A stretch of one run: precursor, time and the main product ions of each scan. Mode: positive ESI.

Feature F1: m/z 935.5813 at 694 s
(503.4881, 999) | (227.0614, 576) | (693.6311, 513) | (504.4881, 396) | (607.5441, 234)
(608.5534, 227) | (934.0143, 192) | (363.1017, 186) | (635.1827, 178) | (694.6389, 169)
(431.1214, 159) | (771.2262, 137) | (159.0390, 134) | (505.4907, 115) | (859.9719, 110)
(579.5416, 108) | (534.4770, 102) | (521.5084, 99)

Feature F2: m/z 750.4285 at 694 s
(709.7217, 999) | (711.7241, 501) | (710.7260, 338) | (748.2053, 139) | (227.0597, 109)
(712.7277, 77) | (693.6838, 58) | (494.7956, 49) | (747.1952, 47) | (431.1197, 46)
(695.6829, 44) | (363.0967, 41) | (222.0463, 34) | (711.8242, 32) | (748.8774, 32)
(703.8122, 32) | (446.1527, 31) | (465.4332, 30)

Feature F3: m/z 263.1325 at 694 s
(261.2547, 999) | (219.9543, 84) | (242.9926, 84) | (107.0185, 80) | (181.0662, 74)
(261.2212, 72)

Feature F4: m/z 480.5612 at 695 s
(478.7675, 999) | (159.0404, 631) | (471.9547, 483) | (428.8880, 442) | (244.0668, 418)
(478.4800, 409) | (217.0298, 393) | (206.9741, 385) | (209.1014, 385) | (169.9997, 377)
(371.3810, 377) | (415.2917, 369) | (443.2982, 344) | (243.9828, 336) | (369.3317, 336)
(439.3552, 336) | (223.1955, 328) | (337.3908, 328)

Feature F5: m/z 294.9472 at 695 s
(159.0404, 999) | (227.0592, 615) | (102.9681, 91) | (182.9862, 90) | (124.8400, 88)
(293.3535, 88) | (252.2280, 86) | (157.0743, 67) | (160.0415, 67) | (228.0658, 67)
(188.9411, 63) | (183.2259, 61) | (211.2251, 61) | (293.2751, 54)

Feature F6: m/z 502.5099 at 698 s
(500.7604, 999) | (227.0578, 749) | (337.2695, 424) | (460.6610, 399) | (467.0458, 399)
(295.0799, 375) | (295.2383, 375) | (159.0408, 366) | (499.5973, 366) | (229.0674, 358)
(389.0542, 350) | (228.0663, 341) | (319.0305, 341) | (321.0282, 333) | (300.9117, 316)
(390.2952, 308) | (184.9751, 291) | (297.0915, 283)

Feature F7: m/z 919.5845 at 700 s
(227.0609, 999) | (518.4816, 533) | (563.5410, 492) | (578.5652, 466) | (536.4949, 456)
(506.5142, 392) | (591.5437, 363) | (519.5279, 340) | (901.9875, 337) | (651.5992, 328)
(448.4424, 315) | (535.4920, 305) | (549.5074, 296) | (535.5256, 289) | (564.5396, 276)
(579.5742, 263) | (448.1142, 257) | (477.4929, 257)

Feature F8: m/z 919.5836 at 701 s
(227.0597, 999) | (622.5784, 406) | (578.5654, 403) | (519.5146, 382) | (903.0165, 382)
(536.5008, 365) | (604.5655, 363) | (363.1012, 291) | (431.1246, 277) | (563.5387, 255)
(499.1479, 243) | (651.5889, 241) | (535.4902, 229) | (438.7148, 224) | (477.4904, 219)
(537.5129, 219) | (903.9960, 219) | (492.4908, 203)

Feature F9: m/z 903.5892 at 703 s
(885.9813, 999) | (227.0605, 734) | (825.9308, 471) | (886.9832, 435) | (363.1027, 320)
(853.9449, 280) | (431.1240, 257) | (826.9426, 256) | (887.9872, 196) | (635.1830, 166)
(531.4990, 152) | (703.2017, 148) | (567.1667, 130) | (854.9386, 122) | (811.9296, 119)
(771.2297, 117) | (827.9478, 109) | (591.5469, 101)

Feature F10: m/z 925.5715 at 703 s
(227.0593, 999) | (159.0401, 739) | (922.0034, 730) | (363.1016, 491) | (865.9504, 336)
(635.1790, 327) | (593.5507, 256) | (922.4478, 256) | (499.1355, 248) | (894.9525, 239)
(355.8508, 222) | (431.1218, 222) | (520.5178, 214) | (535.4592, 206) | (923.9836, 206)
(904.9800, 201) | (364.1173, 197) | (704.2449, 197)

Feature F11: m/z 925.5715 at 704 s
(922.0067, 999) | (227.0628, 637) | (923.0159, 577) | (363.0994, 502) | (243.0414, 477)
(228.0685, 401) | (865.9401, 391) | (537.4752, 366) | (922.4617, 331) | (893.9561, 326)
(881.9855, 311) | (866.9345, 301) | (923.4711, 291) | (631.5509, 266) | (679.3207, 266)
(896.2125, 261) | (159.0435, 256) | (923.1180, 246)

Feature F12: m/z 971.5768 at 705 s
(494.8041, 999) | (227.0606, 805) | (495.8077, 567) | (703.2054, 536) | (431.1171, 389)
(363.1015, 355) | (615.5562, 257) | (540.5402, 204) | (501.4699, 187) | (159.0410, 183)
(616.5551, 179) | (573.5208, 159) | (587.5316, 149) | (588.5488, 149) | (703.6075, 149)
(969.1663, 149) | (432.1128, 145) | (912.9843, 134)

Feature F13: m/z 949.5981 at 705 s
(565.5537, 999) | (566.5576, 414) | (535.5269, 364) | (507.5170, 195) | (567.5578, 185)
(593.5604, 171) | (536.5339, 154) | (846.9697, 153) | (551.5256, 128) | (534.5184, 125)
(845.9583, 115) | (479.4734, 111) | (652.6058, 107) | (564.5403, 105) | (480.4794, 92)
(504.4869, 91) | (503.4836, 90) | (682.6193, 88)

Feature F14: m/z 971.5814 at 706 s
(494.8015, 999) | (227.0590, 722) | (431.1234, 310) | (363.0991, 257) | (495.8105, 199)
(496.8081, 166) | (616.5577, 165) | (615.5547, 150) | (839.2466, 150) | (703.2006, 143)
(501.4633, 129) | (587.5473, 129) | (954.0009, 123) | (771.2177, 117) | (502.4832, 109)
(907.2488, 89) | (573.5295, 83) | (635.1946, 82)

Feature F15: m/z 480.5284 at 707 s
(478.7609, 999) | (227.0627, 960) | (472.4329, 492) | (87.0366, 461) | (478.4785, 453)
(478.7174, 445) | (438.2026, 398) | (116.1580, 382) | (347.3513, 382) | (102.1353, 343)
(347.1844, 336) | (467.1352, 336) | (58.0018, 328) | (281.0951, 328) | (328.1995, 328)
(384.8868, 312) | (339.4105, 304) | (391.6837, 304)

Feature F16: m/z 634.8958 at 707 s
(363.1006, 999) | (227.0607, 865) | (431.1203, 680) | (159.0377, 293) | (499.1410, 205)
(295.0809, 143) | (632.7338, 123) | (433.1466, 121) | (567.1757, 101) | (482.7985, 93)
(421.0901, 86) | (432.1187, 86) | (295.2343, 84) | (435.0916, 84) | (228.0662, 82)
(365.1002, 82) | (160.0461, 80) | (157.1660, 79)

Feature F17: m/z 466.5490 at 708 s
(227.0595, 999) | (203.0743, 662) | (133.0518, 628) | (383.3416, 628) | (430.5073, 604)
(334.3250, 569) | (273.7682, 558) | (156.1718, 523) | (275.2754, 500) | (464.7353, 488)
(418.3739, 465) | (430.4165, 465) | (159.0554, 453) | (228.0646, 453) | (359.1118, 430)
(464.5228, 430) | (325.7769, 418) | (463.5153, 418)

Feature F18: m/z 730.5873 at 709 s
(728.3588, 999) | (727.8577, 844) | (728.8558, 483) | (431.1171, 259) | (494.7925, 168)
(227.0603, 153) | (567.1687, 125) | (159.0392, 119) | (686.7709, 109) | (685.7769, 99)
(726.7777, 94) | (522.8408, 93) | (720.2033, 86) | (699.3003, 81) | (710.3289, 81)
(362.3970, 80) | (353.0607, 75) | (688.7727, 75)

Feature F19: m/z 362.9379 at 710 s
(159.0410, 999) | (227.0601, 868) | (361.3727, 89) | (147.1887, 63) | (160.0461, 47)
(295.0872, 47) | (360.4109, 47) | (143.1122, 46) | (264.2980, 46) | (305.3155, 43)
(46.0644, 41) | (158.9000, 41) | (293.3631, 41) | (229.0662, 34)

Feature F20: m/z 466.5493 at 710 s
(363.1063, 999) | (464.5045, 835) | (463.4908, 759) | (227.0590, 747) | (159.0355, 645)
(199.0528, 544) | (356.3602, 544) | (419.6618, 519) | (424.4173, 519) | (266.0840, 493)
(372.3620, 493) | (464.7453, 455) | (217.0289, 443) | (407.1897, 417)

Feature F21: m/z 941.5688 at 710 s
(699.6114, 999) | (227.0616, 929) | (700.6165, 725) | (815.9380, 685) | (503.4880, 525)
(478.4982, 364) | (882.9509, 354) | (703.2048, 344) | (431.1224, 334) | (923.9716, 328)
(816.9438, 311) | (477.4908, 307) | (771.2148, 301) | (938.9974, 294) | (639.5793, 291)
(363.1006, 284) | (505.5068, 264) | (635.1913, 264)

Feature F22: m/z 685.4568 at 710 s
(227.0580, 999) | (683.7547, 862) | (243.2890, 383) | (577.6492, 376) | (551.5257, 356)
(281.2119, 335) | (431.1192, 335) | (321.0132, 328) | (201.0494, 322) | (523.8542, 308)
(682.8718, 301) | (159.0400, 294) | (243.0407, 294) | (617.7302, 294) | (570.0109, 281)
(516.5952, 274) | (485.1499, 260) | (675.2836, 260)

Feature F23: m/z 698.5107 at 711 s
(227.0601, 999) | (159.0395, 422) | (567.1644, 370) | (431.1250, 249) | (363.1019, 211)
(635.1848, 155) | (217.0245, 139) | (696.9848, 117) | (228.0674, 107) | (499.1400, 103)
(696.0630, 103) | (498.7602, 96) | (295.1016, 94) | (201.0544, 88) | (423.0898, 86)
(513.4739, 86) | (633.7621, 78) | (631.8945, 76)

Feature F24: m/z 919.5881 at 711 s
(591.5472, 999) | (832.9513, 493) | (677.6235, 474) | (592.5460, 451) | (503.4871, 426)
(833.9561, 355) | (901.9849, 284) | (531.4929, 278) | (678.6268, 258) | (227.0608, 243)
(902.9865, 238) | (476.4853, 188) | (659.6059, 184) | (875.9875, 180) | (815.9372, 161)
(559.5005, 156) | (593.5517, 151) | (532.4987, 149)

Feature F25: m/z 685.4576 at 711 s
(683.7504, 999) | (214.2552, 987) | (634.1234, 755) | (209.1410, 670) | (681.8486, 658)
(414.3497, 621) | (203.1569, 609) | (664.7891, 597) | (555.6049, 585) | (635.4473, 585)
(622.1859, 572) | (431.1187, 560) | (353.0168, 548) | (489.0907, 548) | (552.5970, 548)
(227.0582, 536) | (363.1159, 536) | (656.0781, 536)

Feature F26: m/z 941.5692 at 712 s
(699.6133, 999) | (227.0590, 740) | (815.9412, 505) | (431.1127, 429) | (700.6210, 388)
(816.9461, 362) | (938.0065, 257) | (613.5450, 236) | (277.3112, 226) | (635.1917, 199)
(567.1538, 193) | (363.0993, 175) | (465.4617, 173) | (499.1445, 171) | (809.9771, 168)
(295.0831, 152) | (837.9424, 152) | (538.4803, 146)

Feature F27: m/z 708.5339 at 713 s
(495.5042, 999) | (663.7725, 889) | (551.5942, 653) | (664.7824, 499) | (496.5076, 307)
(552.5961, 299) | (439.4164, 291) | (607.6840, 195) | (440.4174, 169) | (227.0611, 152)
(608.6862, 130) | (665.7744, 110) | (497.5128, 97) | (433.1292, 96) | (371.3385, 93)
(363.1058, 71) | (553.6096, 68) | (666.7833, 68)

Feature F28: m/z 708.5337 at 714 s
(663.7729, 999) | (495.5039, 700) | (664.7765, 496) | (496.5088, 332) | (551.5932, 283)
(607.6787, 215) | (439.4148, 207) | (552.5978, 151) | (440.4194, 102) | (383.3250, 95)
(608.6920, 94) | (497.5142, 88) | (665.7801, 79) | (553.6047, 62) | (227.0573, 56)
(666.7781, 51) | (408.3147, 43) | (431.1237, 41)

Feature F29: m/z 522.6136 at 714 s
(520.5844, 999) | (519.0652, 870) | (489.5487, 705) | (389.0468, 682) | (255.1152, 647)
(329.0658, 647) | (389.4301, 611) | (363.1066, 599) | (159.0432, 588) | (519.6641, 588)
(292.8795, 576) | (385.3742, 576) | (480.7422, 564) | (227.0622, 541) | (231.9652, 541)
(253.0023, 529) | (366.3948, 529) | (133.0498, 517)

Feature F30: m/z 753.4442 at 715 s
(685.7672, 999) | (686.7688, 653) | (711.7263, 442) | (709.7207, 271) | (710.7377, 221)
(687.7696, 185) | (227.0602, 154) | (712.7336, 154) | (431.1196, 111) | (695.6785, 101)
(687.6869, 82) | (243.0751, 78) | (605.7583, 73) | (481.2782, 72) | (280.1218, 69)
(94.1143, 67) | (457.0510, 67) | (749.8572, 67)

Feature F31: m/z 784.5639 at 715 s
(122.1538, 999) | (686.7663, 447) | (685.7693, 428) | (124.1465, 312) | (123.1530, 257)
(516.1346, 169) | (379.0986, 162) | (584.1612, 122) | (449.2549, 114) | (687.7729, 110)
(107.1253, 108) | (172.2070, 108) | (363.1104, 105) | (551.5917, 97) | (651.1779, 93)
(451.5063, 91) | (703.2064, 91) | (159.0632, 86)

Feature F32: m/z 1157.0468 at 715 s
(494.8040, 999) | (495.8065, 495) | (227.0605, 152) | (363.0947, 131) | (499.1431, 102)
(609.1628, 76) | (705.3735, 63) | (431.1815, 60) | (610.2293, 58) | (1078.7782, 58)
(494.5378, 57) | (246.0726, 56) | (447.1143, 53) | (728.4703, 53) | (1069.8275, 53)
(159.0406, 52) | (943.3457, 52) | (702.7382, 51)

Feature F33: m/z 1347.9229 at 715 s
(685.7657, 999) | (686.7708, 500) | (687.7654, 167) | (227.0609, 112) | (703.2278, 107)
(771.2242, 59) | (636.5698, 53) | (431.1092, 52) | (606.5129, 49) | (851.4915, 49)
(878.8017, 48) | (635.1565, 45) | (635.2418, 45) | (431.1302, 44) | (635.5350, 44)
(687.6190, 44) | (641.4423, 43) | (686.6173, 43)

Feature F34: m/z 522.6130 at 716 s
(520.8304, 999) | (321.0146, 789) | (480.7456, 518) | (481.7542, 518) | (317.9928, 496)
(184.9725, 451) | (227.0596, 451) | (159.0456, 428) | (330.2257, 413) | (364.2643, 398)
(288.3260, 391) | (323.3713, 368) | (457.3616, 368) | (460.6579, 368) | (464.1848, 368)
(520.5979, 361) | (519.0843, 353) | (329.7557, 346)

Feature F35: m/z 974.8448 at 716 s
(227.0601, 999) | (431.1200, 325) | (363.1027, 304) | (309.2734, 259) | (685.7587, 193)
(972.0211, 187) | (703.1904, 158) | (771.2206, 151) | (499.1474, 119) | (615.5475, 119)
(839.2354, 108) | (567.1642, 106) | (495.9773, 92) | (243.0440, 89) | (772.2304, 86)
(162.8535, 84) | (635.1723, 84) | (432.1317, 82)

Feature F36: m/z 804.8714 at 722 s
(146.1880, 999) | (227.0605, 494) | (431.1158, 223) | (363.1026, 200) | (499.1421, 199)
(147.1936, 195) | (159.0411, 165) | (567.1586, 104) | (432.1202, 95) | (295.0808, 85)
(482.5540, 85) | (463.0662, 79) | (397.4286, 77) | (130.0478, 76) | (229.0671, 67)
(565.2219, 67) | (603.3602, 67) | (785.3001, 67)

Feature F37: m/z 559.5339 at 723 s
(227.0592, 999) | (515.5602, 855) | (159.0381, 626) | (211.7687, 578) | (556.1166, 578)
(557.6384, 578) | (495.5830, 566) | (483.3283, 506) | (557.7126, 494) | (228.0621, 482)
(517.7499, 482) | (509.0504, 470) | (516.7557, 458) | (331.0003, 445) | (355.0617, 445)
(555.8163, 421) | (557.2907, 421) | (426.0925, 385)

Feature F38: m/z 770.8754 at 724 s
(227.0594, 999) | (431.1188, 549) | (363.1014, 444) | (567.1603, 441) | (499.1421, 371)
(159.0404, 334) | (635.1855, 258) | (500.1370, 220) | (703.2106, 188) | (175.2132, 107)
(295.0803, 107) | (411.0422, 89) | (228.0611, 86) | (271.1076, 83) | (571.3024, 78)
(636.3206, 78) | (769.3679, 78) | (417.2231, 73)

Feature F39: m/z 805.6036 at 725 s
(146.1878, 999) | (227.0625, 650) | (363.1007, 271) | (159.0407, 212) | (499.1418, 168)
(431.1222, 148) | (635.1663, 117) | (567.1658, 115) | (712.1879, 104) | (803.2671, 89)
(228.0636, 83) | (235.2171, 81) | (365.1043, 80) | (447.1016, 80) | (148.1885, 75)
(329.3943, 73) | (160.0437, 72) | (439.9880, 70)

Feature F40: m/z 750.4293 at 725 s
(709.7227, 999) | (710.7253, 544) | (711.7186, 370) | (712.7239, 334) | (227.0631, 323)
(431.1180, 151) | (747.2049, 130) | (448.1207, 119) | (669.8846, 106) | (201.0482, 102)
(685.7634, 102) | (748.2219, 102) | (295.0771, 100) | (687.7722, 100) | (159.0459, 96)
(481.0816, 96) | (300.9424, 94) | (457.0679, 94)

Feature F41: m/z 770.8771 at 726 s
(227.0610, 999) | (159.0405, 535) | (431.1230, 430) | (567.1632, 384) | (363.1013, 350)
(499.1422, 294) | (635.1831, 253) | (703.2053, 140) | (307.3469, 111) | (766.8806, 95)
(433.1418, 89) | (380.7632, 88) | (159.9859, 77) | (147.1913, 75) | (142.8387, 73)
(279.3130, 73) | (568.1683, 72) | (109.1370, 70)

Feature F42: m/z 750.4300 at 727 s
(709.7177, 999) | (711.7256, 626) | (748.2172, 435) | (710.7272, 389) | (227.0638, 294)
(685.7541, 278) | (747.2007, 270) | (712.7260, 268) | (431.1263, 147) | (363.0977, 141)
(653.6389, 137) | (693.6799, 135) | (686.7637, 123) | (685.7979, 119) | (410.3770, 101)
(494.8058, 95) | (713.7222, 95) | (528.2009, 93)

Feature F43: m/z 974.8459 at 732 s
(227.0596, 999) | (431.1217, 392) | (363.1003, 349) | (703.2034, 318) | (771.2168, 264)
(839.2426, 206) | (159.0434, 158) | (466.7628, 151) | (295.0814, 138) | (907.2572, 132)
(567.1575, 129) | (494.7994, 117) | (499.1455, 108) | (63.0140, 76) | (704.0834, 70)
(508.6816, 67) | (437.3890, 65) | (287.2047, 64)

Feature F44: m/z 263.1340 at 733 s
(261.2575, 999) | (242.9857, 101) | (181.0760, 84) | (171.9613, 78) | (245.2176, 76)
(229.0367, 72) | (252.9846, 72) | (261.1498, 72) | (132.1534, 67) | (193.1992, 67)
(229.9594, 65) | (191.0693, 59) | (224.0934, 59) | (243.2796, 58) | (122.1146, 55)
(246.2972, 53) | (248.2502, 53)

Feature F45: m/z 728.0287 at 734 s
(685.7668, 999) | (686.7717, 412) | (687.7730, 95) | (431.1188, 67) | (159.0450, 47)
(688.7785, 46) | (227.0630, 40) | (301.3600, 36) | (694.7977, 33) | (684.3079, 31)
(389.0467, 30) | (301.0388, 30) | (590.1393, 28) | (593.1287, 28) | (689.9009, 28)
(100.0997, 27) | (421.0727, 27) | (448.1235, 25)

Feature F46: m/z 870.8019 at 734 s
(227.0608, 999) | (431.1189, 427) | (363.1005, 319) | (567.1581, 277) | (635.1776, 243)
(159.0411, 167) | (703.2164, 167) | (295.0807, 152) | (499.1393, 139) | (393.0753, 118)
(341.3383, 110) | (337.0786, 106) | (705.2016, 99) | (651.1619, 95) | (771.2786, 95)
(869.1242, 91) | (776.7496, 89) | (558.7664, 87)

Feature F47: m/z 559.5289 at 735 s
(217.2019, 999) | (557.7039, 999) | (227.0611, 982) | (331.0181, 966) | (495.5293, 786)
(456.1829, 753) | (355.0723, 721) | (335.3488, 704) | (426.0919, 704) | (251.2259, 688)
(353.0614, 688) | (556.1066, 639) | (475.1666, 622) | (285.0466, 606) | (425.3404, 606)
(557.6545, 606) | (159.0405, 590) | (458.7841, 590)

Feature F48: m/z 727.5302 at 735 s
(685.7671, 999) | (686.7708, 758) | (687.7789, 120) | (688.7609, 63) | (227.0589, 52)
(485.4787, 36) | (710.0748, 36) | (453.3814, 35) | (221.1830, 34) | (228.0678, 34)
(534.7112, 34) | (343.3528, 32) | (467.0319, 32) | (453.1992, 31) | (431.1274, 30)
(704.7972, 30) | (723.8568, 30) | (591.0923, 30)

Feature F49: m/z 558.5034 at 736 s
(227.0608, 999) | (431.1216, 697) | (539.6288, 660) | (372.1700, 486) | (556.7654, 467)
(353.0813, 440) | (516.7618, 440) | (367.4048, 421) | (556.8123, 421) | (217.0292, 412)
(517.7629, 412) | (414.1226, 403) | (556.9847, 403) | (556.6043, 385) | (91.0197, 376)
(541.4197, 376) | (490.7689, 367) | (163.0211, 358)

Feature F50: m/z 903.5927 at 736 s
(227.0620, 999) | (363.0998, 770) | (703.2014, 421) | (635.1812, 369) | (825.9327, 323)
(885.9841, 275) | (431.1186, 243) | (567.1598, 239) | (499.1354, 237) | (886.9952, 227)
(295.0822, 181) | (159.0400, 170) | (887.9913, 168) | (591.5464, 161) | (826.9317, 154)
(901.9635, 148) | (771.2250, 136) | (229.0639, 132)

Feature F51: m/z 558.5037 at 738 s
(516.7669, 999) | (363.0967, 949) | (265.3280, 866) | (217.0224, 833) | (509.5755, 783)
(534.7573, 749) | (341.9234, 716) | (555.7360, 716) | (159.0405, 633) | (295.0633, 633)
(423.1553, 633) | (556.8109, 633) | (425.3445, 616) | (491.2409, 616) | (555.8721, 616)
(556.7311, 616) | (227.0680, 599) | (287.0497, 583)

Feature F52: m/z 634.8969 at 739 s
(227.0609, 999) | (363.1022, 782) | (431.1197, 630) | (159.0402, 439) | (499.1448, 147)
(228.0616, 120) | (295.0816, 100) | (81.8898, 90) | (161.0501, 86) | (432.1299, 79)
(265.1728, 68) | (364.1048, 68) | (630.1304, 67) | (483.7706, 63) | (379.0717, 61)
(244.7787, 60) | (389.0455, 60) | (501.1641, 60)

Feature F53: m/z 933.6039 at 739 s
(227.0576, 999) | (503.4837, 799) | (846.9730, 494) | (847.9719, 373) | (873.9614, 311)
(693.6293, 304) | (422.4560, 273) | (605.5920, 252) | (903.0110, 242) | (842.9351, 239)
(551.5499, 235) | (520.4981, 221) | (499.1520, 218) | (608.5511, 218) | (519.5193, 214)
(635.1829, 214) | (636.6018, 214) | (903.9808, 214)

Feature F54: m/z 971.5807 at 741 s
(227.0599, 999) | (703.2052, 543) | (839.2484, 522) | (431.1194, 422) | (363.1013, 347)
(730.6413, 305) | (729.6386, 278) | (567.1702, 257) | (159.0439, 245) | (704.2048, 163)
(295.0794, 144) | (305.3299, 136) | (954.0053, 136) | (907.2665, 134) | (635.1808, 132)
(499.1357, 125) | (525.4919, 123) | (370.2877, 121)

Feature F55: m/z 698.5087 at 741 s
(227.0616, 999) | (431.1242, 634) | (567.1606, 358) | (159.0390, 180) | (363.1016, 165)
(499.1441, 153) | (494.8127, 71) | (227.0954, 66) | (597.6345, 64) | (633.2172, 61)
(695.2734, 60) | (201.0463, 59) | (299.0535, 59) | (339.2094, 59) | (426.3392, 59)
(357.3160, 57) | (188.1508, 56) | (636.1606, 56)

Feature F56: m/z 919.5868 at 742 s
(503.4882, 999) | (591.5453, 479) | (504.4927, 331) | (622.5805, 242) | (677.6282, 238)
(227.0605, 204) | (592.5551, 201) | (678.6212, 179) | (607.5464, 174) | (917.9812, 156)
(659.6007, 152) | (563.5432, 141) | (536.4976, 140) | (902.9899, 138) | (610.5766, 129)
(531.4944, 126) | (537.5070, 119) | (608.5532, 114)

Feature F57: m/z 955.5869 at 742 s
(952.0289, 999) | (227.0587, 416) | (868.9535, 411) | (535.5201, 354) | (709.6511, 349)
(708.6554, 322) | (518.5136, 290) | (622.6112, 273) | (622.5762, 263) | (519.5179, 261)
(867.9540, 256) | (951.0422, 256) | (363.0996, 249) | (621.5997, 249) | (869.9767, 241)
(623.5864, 234) | (517.5006, 231) | (466.7569, 204)

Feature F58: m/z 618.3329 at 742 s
(315.2079, 999) | (333.2284, 902) | (577.5662, 869) | (523.4738, 795) | (521.4755, 761)
(317.2080, 500) | (335.2267, 482) | (579.5626, 390) | (522.4779, 385) | (578.5760, 367)
(334.2295, 264) | (580.5637, 201) | (316.2143, 171) | (524.4799, 167) | (564.5158, 141)
(227.0585, 135) | (299.1702, 133) | (336.2304, 130)

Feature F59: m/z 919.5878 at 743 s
(503.4865, 999) | (504.4895, 654) | (591.5422, 494) | (917.9819, 373) | (227.0584, 233)
(677.6215, 204) | (607.5427, 190) | (537.5045, 162) | (651.5925, 160) | (565.5194, 154)
(563.5296, 151) | (901.9703, 143) | (592.5435, 126) | (678.6233, 118) | (609.5566, 112)
(520.4987, 109) | (531.4873, 106) | (659.6049, 106)

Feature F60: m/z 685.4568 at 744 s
(159.0378, 999) | (227.0590, 900) | (431.1214, 845) | (569.6158, 593) | (422.0336, 527)
(108.0250, 505) | (349.2119, 472) | (481.1461, 472) | (607.3353, 472) | (683.9250, 472)
(384.8941, 461) | (419.1966, 439) | (608.7066, 439) | (549.5075, 428) | (625.8491, 428)
(683.7637, 428) | (363.0988, 406) | (395.3235, 406)

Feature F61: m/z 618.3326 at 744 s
(577.5673, 999) | (521.4724, 997) | (315.2096, 904) | (333.2260, 898) | (335.2276, 583)
(579.5687, 293) | (580.5660, 257) | (522.4774, 255) | (523.4749, 255) | (564.5280, 243)
(578.5678, 239) | (316.2094, 214) | (159.0419, 210) | (317.2072, 175) | (318.2109, 173)
(299.1772, 169) | (524.4775, 169) | (334.2359, 159)

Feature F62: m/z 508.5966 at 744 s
(506.7682, 999) | (421.0937, 757) | (464.7369, 714) | (465.7332, 699) | (506.8119, 699)
(163.0183, 685) | (505.5972, 685) | (226.2796, 657) | (329.9394, 642) | (227.0557, 628)
(482.6623, 628) | (224.2810, 614) | (277.2669, 599) | (302.3176, 599) | (443.1240, 599)
(465.7719, 599) | (309.0477, 585) | (438.4104, 571)

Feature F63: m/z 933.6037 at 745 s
(846.9733, 999) | (847.9771, 594) | (503.4820, 257) | (227.0611, 245) | (901.9814, 232)
(873.9772, 197) | (845.9562, 183) | (902.9798, 177) | (848.9769, 155) | (479.4759, 145)
(553.5408, 125) | (431.1182, 123) | (551.5278, 112) | (567.1632, 106) | (884.9680, 98)
(874.9750, 92) | (501.4715, 90) | (842.9202, 90)

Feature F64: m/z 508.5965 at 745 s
(371.3422, 999) | (506.8081, 865) | (506.7620, 766) | (441.4749, 644) | (261.1490, 588)
(505.5839, 577) | (374.2884, 566) | (437.4067, 533) | (159.0453, 500) | (434.1160, 488)
(441.3745, 488) | (389.3665, 477) | (473.4886, 466) | (307.0426, 455) | (203.1594, 444)
(467.3025, 444) | (469.5641, 433) | (227.0602, 411)

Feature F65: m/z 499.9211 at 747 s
(227.0606, 999) | (159.0388, 244) | (363.1022, 230) | (496.8163, 154) | (497.8163, 142)
(431.1300, 89) | (295.0815, 82) | (225.1528, 55) | (279.1200, 46) | (364.1016, 46)
(485.2601, 46) | (70.0197, 44) | (111.0583, 42) | (180.2229, 42) | (263.2509, 42)
(91.0246, 41) | (430.3307, 41) | (115.0795, 40)

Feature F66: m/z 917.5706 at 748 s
(503.4858, 999) | (227.0590, 854) | (591.5496, 840) | (537.5101, 531) | (592.5546, 444)
(565.5204, 418) | (678.6285, 418) | (899.9706, 372) | (504.4895, 309) | (677.6210, 294)
(363.1012, 251) | (609.5886, 245) | (564.5515, 237) | (901.9656, 222) | (476.4852, 219)
(538.5048, 217) | (608.5543, 211) | (448.1272, 208)

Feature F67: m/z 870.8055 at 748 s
(227.0601, 999) | (431.1241, 612) | (363.0988, 458) | (567.1580, 368) | (499.1363, 220)
(159.0389, 138) | (703.2028, 123) | (175.0264, 97) | (671.4162, 97) | (421.0979, 95)
(577.6788, 91) | (661.1767, 91) | (869.0349, 91) | (687.1499, 86) | (488.4532, 84)
(579.0622, 82) | (596.1562, 80) | (603.6932, 80)

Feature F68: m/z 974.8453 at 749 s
(227.0608, 999) | (363.1003, 482) | (431.1206, 457) | (972.0123, 383) | (159.0409, 255)
(729.6417, 233) | (703.2010, 193) | (973.0317, 189) | (973.0214, 172) | (839.2415, 149)
(635.1833, 146) | (771.2234, 122) | (295.0813, 119) | (641.5761, 119) | (433.1257, 115)
(698.6097, 108) | (466.7596, 106) | (541.1508, 105)

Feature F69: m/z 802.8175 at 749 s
(227.0601, 999) | (363.1021, 246) | (431.1218, 230) | (159.0401, 146) | (499.1301, 118)
(146.1866, 113) | (567.1571, 112) | (295.0813, 88) | (168.9780, 67) | (353.0126, 66)
(788.2077, 62) | (466.4426, 60) | (228.0587, 58) | (362.1396, 58) | (369.0431, 58)
(136.1787, 57) | (353.2707, 57) | (689.1377, 57)

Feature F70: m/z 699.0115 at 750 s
(227.0614, 999) | (431.1216, 576) | (567.1646, 410) | (159.0396, 246) | (499.1407, 217)
(363.1031, 215) | (635.1864, 140) | (295.0789, 135) | (228.0659, 99) | (357.3151, 95)
(568.1832, 92) | (421.1063, 78) | (695.7826, 77) | (669.7859, 73) | (353.1398, 65)
(567.0824, 64) | (495.3696, 60) | (633.2608, 60)

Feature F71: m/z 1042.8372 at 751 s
(226.9582, 999) | (362.9368, 510) | (770.8752, 304) | (430.9260, 285) | (158.9671, 200)
(634.8942, 193) | (838.8615, 185) | (906.8538, 182) | (974.8554, 161) | (294.9462, 152)
(907.8676, 143) | (1042.8232, 141) | (227.9619, 132) | (941.3445, 132) | (702.8853, 117)
(872.8580, 117) | (908.8657, 115) | (523.6276, 113)

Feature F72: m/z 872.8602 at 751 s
(226.9582, 999) | (430.9294, 376) | (158.9700, 281) | (566.9073, 236) | (634.8943, 219)
(294.9470, 208) | (702.8759, 191) | (362.9415, 165) | (363.9482, 145) | (498.9107, 131)
(431.9316, 114) | (227.9700, 102) | (770.8710, 98) | (531.2139, 93) | (872.8504, 93)
(135.0632, 90) | (519.3424, 90) | (624.8668, 88)

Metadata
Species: Cyanobacteria
Instrument: maXis
Preparation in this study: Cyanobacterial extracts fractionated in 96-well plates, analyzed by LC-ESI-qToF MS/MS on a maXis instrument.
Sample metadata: method: LC-ESI-qToF MS/MS, maXis
Project: Cyanobacteria
